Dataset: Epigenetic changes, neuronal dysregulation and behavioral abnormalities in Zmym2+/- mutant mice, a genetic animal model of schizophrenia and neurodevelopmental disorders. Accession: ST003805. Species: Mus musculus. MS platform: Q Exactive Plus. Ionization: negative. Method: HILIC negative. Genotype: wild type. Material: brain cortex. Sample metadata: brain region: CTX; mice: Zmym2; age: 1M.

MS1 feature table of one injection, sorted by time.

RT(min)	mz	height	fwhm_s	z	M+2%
4.38	200.990	3.3e5	11	-	-
4.38	122.976	3.1e5	4	-	-
4.38	136.937	1.8e5	8	-	-
4.38	124.999	1.3e6	2	-	-
4.38	234.922	1.5e5	10	-	-
4.39	123.992	1.2e6	4	-	-
4.39	103.004	1.0e6	7	-	-
4.39	285.047	3.6e5	11	-	-
4.39	232.925	1.4e6	11	-	-
4.39	176.047	6.0e5	13	-	-
4.39	391.070	4.8e5	10	-	-
4.39	124.007	4.2e5	3	-	-
4.39	246.941	3.2e5	10	-	-
4.39	119.017	3.1e5	34	-	-
4.39	286.974	1.4e5	10	-	-
4.40	142.999	6.5e5	2	-	-
4.40	101.024	3.4e5	7	-	-
4.40	177.040	3.3e5	13	-	-
4.40	129.019	3.3e5	5	-	-
4.40	292.892	2.7e5	10	-	-
4.40	233.925	2.5e5	9	-	-
4.40	276.943	1.4e5	24	-	-
4.40	168.963	1.8e6	11	-	-
4.40	122.976	4.0e5	2	-	-
4.40	259.013	3.8e5	4	1	5
4.40	419.064	1.7e5	7	-	-
4.40	253.021	3.0e5	10	-	-
4.40	305.024	1.7e5	9	-	-
4.41	146.966	1.2e6	9	-	-
4.41	174.962	1.5e5	11	-	-
4.41	156.952	1.5e5	11	-	-
4.41	97.988	5.4e5	3	-	-
4.41	187.973	3.1e5	10	1	-
4.42	173.958	9.6e5	12	-	-
4.43	123.992	1.1e6	1	-	-
4.43	155.947	1.0e6	11	-	-
4.43	99.008	3.5e5	3	-	-
4.43	193.054	2.6e5	12	-	-
4.43	142.999	6.1e5	7	-	-
4.43	255.108	4.6e5	8	-	-
4.43	97.988	4.9e5	2	-	-
4.43	176.043	4.5e5	12	-	-
4.43	129.019	4.1e5	2	-	-
4.43	156.078	2.4e5	9	-	-
4.43	127.001	1.8e5	10	-	-
4.43	257.987	1.5e5	8	-	-
4.44	122.976	3.5e5	4	-	-
4.44	95.997	2.0e5	11	-	-
4.44	390.255	1.4e5	17	1	-
4.44	124.999	1.3e6	5	-	-
4.44	283.069	1.1e6	4	-	-
4.44	115.004	9.4e5	2	-	-
4.45	94.981	7.0e5	3	-	-
4.45	73.030	2.7e5	1	-	-
4.45	208.073	2.0e5	11	-	-
4.45	169.963	2.0e5	11	-	-
4.45	99.008	4.3e5	1	1	-
4.46	130.087	2.4e5	3	-	-
4.46	284.072	1.4e5	4	1	-
4.46	87.009	1.2e6	2	-	-
4.46	123.992	1.1e6	3	-	-
4.46	76.970	8.5e5	6	-	-
4.46	97.988	4.7e5	3	1	-
4.47	73.029	2.7e5	2	-	-
4.47	174.108	1.9e5	8	-	-
4.47	146.018	9.8e5	9	1	-
4.48	76.970	8.9e5	1	-	-
4.48	101.024	5.1e5	5	-	-
4.49	130.087	2.8e5	5	-	-
4.49	129.019	6.1e5	3	1	-
4.49	122.976	3.5e5	1	-	-
4.50	71.014	1.3e6	4	1	-
4.50	124.999	1.2e6	2	-	-
4.50	101.024	5.7e5	2	-	-
4.50	363.075	1.8e5	12	-	-
4.50	144.007	1.6e5	4	-	-
4.50	76.970	1.0e6	2	-	-
4.50	94.981	7.9e5	8	-	-
4.50	110.985	1.6e5	3	-	-
4.50	129.019	6.5e5	2	1	-
4.50	437.075	4.7e5	14	1	-
4.50	147.030	3.4e5	13	-	-
4.50	73.030	2.5e5	2	-	-
4.50	78.959	1.4e5	2	-	-
4.51	377.024	2.9e5	7	1	-
4.51	295.020	2.1e5	6	-	-
4.51	356.045	1.8e5	5	1	-
4.52	136.033	1.3e5	4	-	-
4.52	437.045	1.9e5	6	-	-
4.53	122.976	2.6e5	2	-	-
4.53	459.027	2.2e5	7	-	-
4.53	99.009	6.8e5	5	-	-
4.53	358.016	2.8e5	7	-	-
4.53	83.014	2.7e5	23	-	-
4.53	272.599	2.2e5	6	-	-
4.53	273.474	1.6e5	6	-	-
4.54	355.042	1.6e6	6	-	-
4.54	75.009	5.3e5	1	-	-
4.54	324.093	4.7e5	7	1	-
4.54	191.020	4.2e5	20	-	-
4.54	97.988	3.8e5	2	-	-
4.54	116.035	1.3e5	17	-	-
4.54	71.014	1.0e6	1	-	-
4.54	76.970	7.6e5	2	-	-
4.54	154.062	4.6e5	9	1	-
4.54	569.067	3.1e5	5	-	-
4.54	110.985	1.6e5	4	-	-
4.54	78.959	1.4e5	3	-	-
4.56	142.999	1.4e6	3	-	-
4.56	124.999	1.1e6	6	-	-
4.56	131.083	1.0e6	4	-	-
4.56	73.029	2.9e5	1	-	-
4.57	87.009	1.6e6	2	-	-
4.57	99.006	3.6e5	11	1	-
4.57	337.078	2.3e5	6	-	-
4.57	71.014	1.4e6	3	-	-
4.57	123.992	1.0e6	4	-	-
4.57	99.009	1.0e6	7	1	-
4.57	129.019	6.3e5	1	-	-
4.57	130.087	2.5e5	4	-	-
4.58	122.976	3.5e5	4	-	-
4.58	73.030	2.9e5	2	-	-
4.58	124.988	2.1e5	2	-	-
4.59	142.999	1.6e6	2	-	-
4.59	123.992	1.0e6	1	-	-
4.59	174.013	3.3e5	7	1	-
4.60	96.976	1.7e5	13	-	-
4.60	76.970	1.0e6	5	-	-
4.60	71.014	9.0e5	7	-	-
4.60	94.981	7.3e5	1	-	-
4.60	253.021	2.8e5	9	-	-
4.60	136.937	1.6e5	9	-	-
4.60	181.010	1.4e5	14	-	-
4.61	123.992	1.1e6	1	-	-
4.61	155.947	9.3e5	4	-	-
4.61	174.955	6.7e5	15	-	-
4.61	97.988	4.3e5	4	-	-
4.61	257.987	2.8e5	7	-	-
4.61	310.077	2.3e5	5	-	-
4.61	124.988	2.0e5	5	-	-
4.61	111.020	7.8e5	7	-	-
4.61	173.958	9.1e5	17	1	-
4.62	142.999	1.4e6	1	-	-
4.62	87.009	1.2e6	1	-	-
4.62	223.020	3.8e5	15	-	-
4.62	122.976	3.5e5	3	-	-
4.63	87.009	1.3e6	1	-	-
4.63	123.992	1.0e6	2	-	-
4.63	97.988	4.6e5	2	-	-
4.63	287.052	1.7e5	13	-	-
4.64	194.940	1.3e5	24	-	-
4.64	95.997	1.6e5	4	-	-
4.64	97.988	4.6e5	8	-	-
4.64	233.924	2.1e5	13	-	-
4.65	168.963	1.5e6	11	-	-
4.65	124.999	1.0e6	2	-	-
4.65	155.947	9.1e5	11	-	-
4.65	285.047	2.8e5	9	-	-
4.65	246.941	2.4e5	9	-	-
4.65	169.963	1.5e5	10	-	-
4.65	305.024	1.5e5	10	-	-
4.65	101.024	5.5e5	9	-	-
4.65	75.009	2.5e5	3	-	-
4.65	187.973	2.5e5	9	-	-
4.66	131.083	4.8e5	2	-	-
4.66	129.019	4.7e5	1	-	-
4.66	188.971	2.6e5	8	-	-
4.66	200.990	2.4e5	9	-	-
4.66	124.999	1.1e6	3	-	-
4.66	122.976	3.8e5	5	-	-
4.66	156.952	1.3e5	10	-	-
4.67	234.922	1.5e5	8	-	-
4.68	94.981	8.2e5	6	-	-
4.68	73.030	3.3e5	2	-	-
4.68	524.300	3.2e5	6	1	-
4.68	254.961	2.5e5	24	-	-
4.69	76.970	1.2e6	9	-	-
4.69	276.943	1.6e5	20	-	-
4.70	590.251	1.4e5	6	-	-
4.71	123.992	9.0e5	2	-	-
4.71	142.999	8.9e5	1	-	-
4.71	151.020	4.0e5	7	-	-
4.71	568.269	9.7e5	6	1	6
4.71	111.020	5.8e5	8	-	-
4.71	522.284	1.4e5	5	1	-
4.71	333.060	8.5e5	5	1	-
4.72	95.997	1.5e5	6	-	-
4.73	112.052	7.3e5	17	-	-
4.73	73.030	3.5e5	2	-	-
4.74	130.087	2.6e5	18	-	-
4.75	123.992	9.7e5	4	-	-
4.75	142.999	8.8e5	4	-	-
4.75	129.019	4.5e5	5	-	-
4.75	99.006	3.5e5	8	-	-
4.75	122.976	2.8e5	1	-	-
4.75	90.986	1.4e5	8	-	-
4.76	108.020	1.6e6	7	-	-
4.76	124.999	1.0e6	4	-	-
4.76	99.009	6.1e5	2	-	-
4.76	73.029	3.8e5	2	-	-
4.76	71.014	1.3e6	4	-	-
4.76	129.019	4.6e5	2	-	-
4.76	174.017	3.5e5	9	-	-
4.76	85.030	2.7e5	11	-	-
4.76	75.009	2.5e5	3	-	-
4.76	174.800	2.3e5	8	-	-
4.76	127.004	1.7e5	6	-	-
4.76	175.248	1.7e5	8	-	-
4.76	260.003	1.6e5	7	-	-
4.77	122.976	3.1e5	4	-	-
4.77	113.025	3.1e5	8	-	-
4.77	111.009	1.4e5	10	-	-
4.77	112.988	2.0e5	8	-	-
4.78	142.999	7.7e5	3	-	-
4.78	129.019	4.4e5	2	-	-
4.79	241.012	1.4e6	5	1	-
4.79	95.997	1.6e5	1	-	-
4.79	108.020	1.5e6	2	-	-
4.79	73.029	3.6e5	2	-	-
4.79	410.988	1.8e5	13	-	-
4.80	323.016	1.4e5	5	-	-
4.81	286.974	1.9e5	11	-	-
4.82	124.999	9.4e5	2	-	-
4.82	135.030	1.1e6	21	-	-
4.82	123.992	8.4e5	3	1	-
4.82	129.019	3.4e5	2	-	-
4.82	325.042	2.6e5	6	1	-
4.83	153.031	3.1e5	13	-	-
4.84	152.023	1.1e6	12	1	-
4.84	236.004	5.9e5	13	-	-
4.84	122.976	3.8e5	2	-	-
4.84	328.985	2.2e5	23	-	-
4.84	124.988	1.6e5	1	-	-
4.84	89.024	1.8e6	3	-	-
4.85	151.035	1.8e5	6	-	-
4.85	89.025	1.4e6	1	-	-
4.85	122.976	4.1e5	2	-	-
4.86	76.970	1.3e6	2	-	-
4.86	94.981	9.5e5	10	-	-
4.86	99.009	7.2e5	6	-	-
4.86	124.988	1.9e5	2	-	-
4.87	101.024	5.3e5	4	-	-
4.87	124.999	7.9e5	2	-	-
4.88	89.024	1.5e6	5	-	-
4.88	246.982	2.9e5	28	-	-
4.89	204.971	2.1e5	26	-	-
4.90	101.024	5.7e5	4	-	-
4.90	129.019	4.7e5	4	-	-
4.90	97.988	2.9e5	3	-	-
4.90	75.009	2.0e5	5	-	-
4.91	201.026	2.4e5	67	-	-
4.91	283.069	1.5e5	5	1	-
4.91	99.009	1.3e6	3	-	-
4.92	143.992	1.6e5	12	-	-
4.92	73.030	3.0e5	2	-	-
4.92	128.035	1.8e5	2	-	-
4.93	130.087	2.1e5	1	-	-
4.93	119.017	1.7e5	15	-	-
4.93	146.966	1.0e6	9	-	-
4.93	122.976	3.7e5	6	-	-
4.93	124.007	1.3e5	5	-	-
4.94	128.035	4.6e5	1	-	-
4.94	130.087	2.3e5	3	-	-
4.94	231.135	1.3e5	6	1	-
4.95	174.013	7.2e5	12	-	-
4.95	144.002	1.7e5	11	-	-
4.95	257.987	7.9e5	8	1	2
4.95	168.028	4.0e5	2	-	-
4.96	89.024	1.5e6	4	-	-
4.96	112.052	7.3e5	4	-	-
4.96	73.030	2.6e5	3	-	-
4.97	124.999	5.8e5	1	-	-
4.97	122.976	3.3e5	1	-	-
4.97	75.009	1.7e5	2	-	-
4.98	94.981	9.5e5	11	-	-
4.98	88.040	5.2e5	2	-	-
4.98	76.970	1.3e6	3	-	-
4.98	129.020	6.7e5	6	-	-
4.98	124.999	6.1e5	2	-	-
4.99	168.028	1.6e6	2	-	-
4.99	112.052	6.8e5	1	-	-
5.00	99.009	1.4e6	8	-	-
5.00	75.009	1.6e5	2	-	-
5.00	175.014	1.3e5	10	-	-
5.00	129.039	5.0e5	2	-	-
5.00	124.988	4.5e5	10	1	-
5.00	114.020	2.3e5	1	-	-
5.01	332.035	1.4e5	4	-	-
5.01	231.024	1.2e6	3	1	-
5.01	250.031	6.9e5	6	-	-
5.01	97.988	2.9e5	14	-	-
5.01	73.030	2.8e5	2	-	-
5.02	89.024	1.6e6	10	-	-
5.02	217.008	2.4e5	3	-	-
5.03	112.052	8.1e5	11	-	-
5.03	75.009	1.7e5	3	-	-
5.03	117.019	1.3e5	11	-	-
5.04	123.992	5.5e5	2	-	-
5.04	114.020	1.7e6	2	-	-
5.05	76.970	1.0e6	7	-	-
5.05	550.062	2.4e5	4	1	-
5.05	167.021	1.4e6	4	-	-
5.05	359.046	1.1e6	7	1	-
5.05	129.020	7.7e5	4	-	-
5.05	528.080	3.5e5	6	-	-
5.06	128.030	2.7e5	1	-	-
5.06	118.993	2.4e5	66	-	-
5.07	71.014	1.7e6	2	-	-
5.07	102.052	4.6e5	3	-	-
5.07	169.031	3.6e5	9	-	-
5.07	514.065	3.4e5	8	-	-
5.07	338.067	2.3e5	5	-	-
5.07	132.025	6.4e5	2	-	-
5.08	85.030	5.4e5	7	-	-
5.08	103.053	2.6e5	6	-	-
5.08	84.046	2.1e5	6	-	-
5.08	95.997	1.4e5	7	-	-
5.09	101.024	8.0e5	12	-	-
5.09	147.043	7.7e5	5	-	-
5.09	123.992	6.4e5	7	-	-
5.09	100.040	5.6e5	5	-	-
5.09	337.064	1.7e6	7	-	-
5.09	302.069	5.3e5	6	-	-
5.09	244.014	1.9e5	6	-	-
5.10	536.046	2.5e5	6	-	-
5.10	228.049	1.5e5	7	-	-
5.10	172.992	1.4e5	6	-	-
5.10	324.051	1.5e5	7	-	-
5.11	345.030	1.1e6	8	-	-
5.11	522.031	3.0e5	4	-	-
5.11	73.030	2.9e5	7	-	-
5.11	70.030	1.7e5	4	-	-
5.11	73.117	1.4e5	3	-	-
5.11	133.027	5.5e5	6	-	-
5.12	323.048	1.3e6	7	-	-
5.12	99.009	5.8e5	1	-	-
5.12	122.976	4.3e5	11	-	-
5.12	288.053	3.7e5	4	-	-
5.12	90.045	3.3e5	4	-	-
5.12	89.037	2.8e5	5	-	-
5.12	146.028	1.9e5	6	-	-
5.12	677.054	1.4e5	5	-	-
5.12	500.049	3.2e5	6	-	-
5.12	74.025	1.4e5	6	-	-
5.13	72.009	5.1e5	5	-	-
5.13	102.060	2.4e5	6	-	-
5.14	331.014	7.3e5	4	-	-
5.14	309.032	6.6e5	4	1	-
5.14	146.054	1.8e5	2	-	-
5.14	155.002	1.3e5	7	-	-
5.14	486.034	1.9e5	4	-	-
5.15	508.015	1.9e5	4	-	-
5.16	154.012	1.0e6	6	1	-
5.16	94.981	8.6e5	6	-	-
5.16	90.986	1.6e5	23	-	-
5.17	101.024	5.0e5	4	-	-
5.17	96.976	3.3e5	3	-	-
5.17	428.027	2.3e5	5	1	-
5.17	487.101	1.8e5	6	1	-
5.18	217.008	5.4e5	3	1	-
5.18	236.016	4.0e5	5	-	-
5.19	123.992	5.4e5	3	-	-
5.19	231.024	2.3e5	3	-	-
5.20	94.981	1.1e6	4	-	-
5.20	99.009	8.2e5	16	1	-
5.20	98.972	6.7e5	3	-	-
5.20	96.976	4.1e5	2	-	-
5.20	118.993	2.0e5	87	-	-
5.21	76.970	1.6e6	4	-	-
5.21	124.999	4.9e5	3	-	-
5.21	122.976	4.2e5	2	-	-
5.21	98.972	7.5e5	1	-	-
5.21	142.051	1.8e5	5	-	-
5.21	131.083	1.5e5	14	-	-
5.22	182.044	2.2e5	4	1	-
5.22	89.024	1.7e6	4	-	-
5.22	130.087	2.4e5	2	1	-
5.23	76.970	1.4e6	3	-	-
5.23	160.062	1.1e6	4	1	-
5.23	116.072	2.8e5	8	-	-
5.23	75.009	1.4e5	6	-	-
5.24	112.052	6.9e5	4	-	-
5.24	142.999	1.5e6	7	-	-
5.24	122.976	4.4e5	2	-	-
5.24	101.024	4.1e5	2	-	-
5.24	78.966	3.3e5	3	-	-
5.24	146.966	1.2e6	4	-	-
5.24	246.982	1.6e5	32	1	-
5.25	89.024	1.4e6	4	-	-
5.25	151.026	2.0e5	13	-	-
5.26	124.988	2.1e5	3	-	-
5.26	112.052	6.3e5	1	-	-
5.26	73.030	2.7e5	3	-	-
5.27	97.988	2.5e5	3	-	-
5.27	123.992	5.9e5	6	-	-
5.27	101.024	3.8e5	3	-	-
5.28	78.966	5.0e5	3	-	-
5.28	98.972	1.5e6	4	-	-
5.29	112.052	6.6e5	2	-	-
5.29	227.102	3.9e5	12	1	-
